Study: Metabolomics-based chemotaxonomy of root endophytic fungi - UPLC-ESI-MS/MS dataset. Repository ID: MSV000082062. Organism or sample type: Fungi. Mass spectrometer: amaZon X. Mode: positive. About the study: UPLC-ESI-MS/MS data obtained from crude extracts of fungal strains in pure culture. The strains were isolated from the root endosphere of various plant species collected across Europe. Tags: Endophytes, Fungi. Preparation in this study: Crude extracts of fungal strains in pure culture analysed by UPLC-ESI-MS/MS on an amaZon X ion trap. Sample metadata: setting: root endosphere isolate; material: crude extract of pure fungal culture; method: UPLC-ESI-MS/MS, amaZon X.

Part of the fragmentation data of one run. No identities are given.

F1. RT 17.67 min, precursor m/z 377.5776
mz           RA
131.133      3
155.049      4
157.046      6
169.058      3
171.087      4
183.067      7
184.100      4
185.172      7
195.078      4
197.101      8
199.059      4
211.098      4
213.066      9
223.131      7
225.173      3
227.133      9
237.155      5
251.123      35
252.146      12
253.109      18
254.105      4
265.156      6
269.227      7
270.173      4
279.184      8
283.243      17
284.168      4
291.203      4
293.173      100
294.181      18
297.263      9
307.198      10
309.163      5
311.251      6
321.146      3
335.205      7

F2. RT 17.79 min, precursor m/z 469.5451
mz           RA
184.969      17
198.942      20
225.040      17
300.236      49
327.142      22
328.189      58
328.739      18
329.172      22
335.168      36
336.147      21
337.125      60
338.199      30
338.860      19
339.150      100
340.142      39
341.142      35
371.199      18
384.123      20
384.791      19
385.235      20
385.763      23
391.164      17
392.212      24
393.238      25
405.261      23
406.208      27
407.314      19
412.731      16
413.235      39
420.298      18
427.236      26
434.241      33
434.736      22
441.241      23
446.261      16
457.367      18

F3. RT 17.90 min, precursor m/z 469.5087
mz           RA
184.946      12
199.010      16
264.116      11
265.065      17
299.165      14
300.223      40
300.684      15
326.132      13
327.165      32
328.216      25
328.675      19
334.139      14
334.652      10
337.148      42
338.174      14
339.152      100
340.119      17
341.091      19
378.207      13
386.243      19
391.691      13
392.219      11
393.769      11
406.272      20
413.310      17
414.195      15
421.247      20
422.713      12
425.699      13
427.825      10
432.791      12
433.264      13
433.745      12
434.254      13
435.300      16
441.274      25

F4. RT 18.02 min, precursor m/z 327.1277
mz           RA
184.145      10
186.202      100
187.234      14
202.022      6
208.960      5
223.060      15
237.037      10
257.118      6
258.031      8
263.259      6
264.190      15
266.126      10
271.116      5
272.165      9
276.098      7
278.034      6
279.067      12
283.079      7
284.044      6
293.178      5
296.976      6
298.132      6
298.740      7
299.131      10
300.168      6
302.814      7
303.059      6
303.828      8
304.160      8
304.986      11
307.012      9

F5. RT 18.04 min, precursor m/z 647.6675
mz           RA
234.982      15
273.042      4
273.949      4
291.086      11
313.261      6
329.115      16
330.129      3
336.215      3
337.129      3
347.177      10
348.199      7
367.143      7
385.200      46
386.171      11
423.133      5
424.219      4
441.273      100
442.274      32
459.232      4
479.291      3
480.231      4
535.145      4
551.220      4
591.335      69
592.346      20
593.389      4
616.460      4
624.005      5
624.572      4
624.927      4
628.304      4
628.836      4
630.300      7
630.627      5
633.608      7
637.933      3

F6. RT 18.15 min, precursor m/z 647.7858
mz           RA
234.967      10
273.154      6
291.051      12
311.078      5
329.124      14
332.835      2
347.122      15
367.133      3
385.228      26
386.121      7
386.319      4
395.086      3
403.199      3
404.202      3
423.125      7
425.253      3
441.251      100
442.304      25
443.222      5
459.165      3
490.149      3
493.411      3
507.336      3
535.320      8
536.274      3
591.348      42
592.336      21
593.324      3
601.516      3
603.285      2
616.130      4
624.212      2
628.522      4
630.178      2
630.462      5
641.866      2

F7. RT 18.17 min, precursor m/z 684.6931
mz           RA
268.961      6
284.997      2
324.923      4
355.036      27
356.011      6
357.026      3
358.914      6
359.745      3
360.180      3
360.903      3
364.418      2
374.861      3
375.273      3
376.040      2
377.141      3
393.344      3
429.026      100
429.998      32
430.996      10
445.660      2
586.503      2
648.431      2
666.579      7
667.626      3

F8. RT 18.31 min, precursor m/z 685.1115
mz           RA
268.941      3
282.353      2
355.043      27
356.026      6
358.974      6
359.974      8
360.436      3
361.434      2
363.948      2
374.846      3
375.173      2
392.722      3
429.020      100
430.047      39
431.031      14
623.533      2
640.320      2
652.053      2
655.374      2
662.295      3
663.274      2
665.391      2
666.106      3
666.589      16
667.088      2
667.479      7
668.453      4
668.699      2
683.163      3

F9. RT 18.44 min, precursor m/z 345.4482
mz           RA
135.072      6
154.956      8
158.987      9
162.991      10
187.115      6
189.148      19
191.219      16
201.129      8
203.187      6
204.996      5
226.994      6
235.017      15
235.944      5
237.173      19
239.156      5
241.181      6
244.939      71
245.971      15
249.054      8
253.113      11
263.107      5
271.077      7
277.123      19
284.113      14
284.881      7
285.137      9
289.194      5
295.176      100
296.207      18
313.164      65
314.224      9
326.261      5
326.750      7
327.222      96
328.143      25
335.271      5

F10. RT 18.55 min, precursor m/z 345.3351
mz           RA
109.103      5
120.035      6
133.085      5
145.082      5
159.025      5
161.136      6
167.106      7
183.109      6
187.137      7
189.124      21
190.143      5
191.134      15
199.059      6
201.144      20
205.073      6
226.212      5
235.045      12
237.044      9
239.091      6
240.168      7
244.934      99
245.969      10
253.149      15
269.120      6
277.175      17
284.069      22
285.157      8
295.130      68
296.156      9
310.152      6
313.157      59
314.166      11
316.927      7
327.179      100
327.699      9
328.169      21

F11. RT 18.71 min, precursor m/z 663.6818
mz           RA
336.050      4
495.248      37
496.193      16
528.011      3
543.304      3
549.241      8
551.295      82
552.220      35
552.482      4
553.500      5
563.604      4
564.931      3
598.891      3
602.544      5
602.778      4
603.596      3
604.687      4
607.300      100
607.643      4
608.301      26
615.844      4
616.561      10
616.905      5
617.265      5
617.524      9
618.507      5
622.935      3
637.425      4
639.180      3
641.586      4
643.491      3
643.997      4
646.329      4
647.307      8
655.398      3
661.140      4

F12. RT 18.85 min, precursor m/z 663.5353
mz           RA
319.710      6
336.191      9
449.242      8
495.194      31
495.289      4
496.233      15
549.296      8
551.293      96
552.299      42
553.240      5
562.099      4
569.885      7
600.545      5
601.833      6
602.079      5
602.541      14
603.485      5
607.291      100
607.617      12
608.323      33
608.685      6
611.366      6
615.549      14
615.786      4
616.275      4
616.516      14
617.473      11
617.899      8
618.514      8
621.261      5
626.047      5
628.999      5
635.628      4
644.201      6
646.776      5
647.259      5

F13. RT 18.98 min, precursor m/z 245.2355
mz           RA
120.088      13
171.959      4
172.987      100
174.115      5
183.988      6
198.922      7
200.071      5
200.990      5
201.952      9
203.899      10
215.090      15
215.928      4
217.059      10
217.803      4
224.835      5
226.053      9
227.979      4
229.033      5

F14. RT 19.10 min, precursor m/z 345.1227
mz           RA
136.116      6
147.125      5
149.084      7
159.021      9
161.022      7
187.085      11
189.173      15
191.131      9
197.008      5
201.069      12
203.094      22
211.024      6
225.187      5
235.119      21
237.072      14
239.113      11
244.883      6
251.168      12
253.068      9
267.155      17
271.207      6
272.138      5
275.164      6
277.113      13
295.149      90
296.030      10
296.313      10
299.206      16
300.834      5
309.187      12
310.224      9
311.144      8
313.216      41
325.193      10
327.187      100
328.122      19

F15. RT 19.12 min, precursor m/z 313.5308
mz           RA
109.091      100
111.103      13
116.991      17
123.135      72
125.052      31
126.018      24
126.908      16
137.096      22
138.931      23
145.145      14
149.106      26
165.147      10
172.899      24
174.116      12
187.053      12
204.178      18
215.022      18
221.272      16
224.961      17
235.178      16
238.202      13
239.197      28
243.240      15
255.274      16
257.195      78
267.022      13
267.305      15
267.990      12
277.016      15
277.834      18
289.771      33
293.984      21
294.359      20
295.115      65
296.118      10
296.810      13

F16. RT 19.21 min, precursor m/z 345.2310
mz           RA
105.062      5
121.117      5
145.094      5
155.045      6
158.979      13
160.053      5
163.079      4
187.038      4
189.103      18
191.106      9
201.098      8
203.139      12
205.060      6
213.089      5
219.098      4
225.147      5
232.125      4
235.101      19
237.082      6
244.829      5
251.153      5
253.074      5
267.072      13
271.994      5
277.249      8
278.184      7
295.163      64
296.123      10
309.132      14
313.121      36
314.256      11
323.866      4
325.128      13
325.747      4
327.177      100
328.208      21

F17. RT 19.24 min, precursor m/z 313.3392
mz           RA
109.106      97
123.087      36
124.028      18
128.054      35
135.144      16
137.098      50
138.875      14
151.053      19
165.116      14
177.146      16
181.149      25
186.240      14
187.140      19
192.977      15
221.000      16
238.778      22
239.034      48
241.209      30
248.885      19
253.091      18
253.985      14
257.227      100
268.304      17
269.754      14
271.116      30
285.178      14
285.992      26
287.746      33
288.032      15
289.685      22
290.272      24
293.328      18
295.241      24
295.832      34
299.991      30
311.321      59

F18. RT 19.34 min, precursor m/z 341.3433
mz           RA
123.065      100
123.959      13
125.142      25
135.085      17
137.159      40
142.147      19
153.147      31
157.165      17
165.105      34
166.865      22
174.021      16
177.135      35
186.866      16
187.120      24
193.147      15
201.084      35
205.178      13
246.147      22
247.283      57
248.053      18
249.215      36
267.284      22
282.023      15
284.098      30
285.177      85
294.760      77
296.865      26
308.742      14
308.995      21
311.835      17
314.147      17
315.694      22
321.299      45
322.258      21
323.747      32
336.678      22

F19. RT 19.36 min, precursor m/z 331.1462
mz           RA
184.923      3
187.102      2
189.159      3
255.156      3
295.169      11
311.170      7
313.220      100
314.194      15
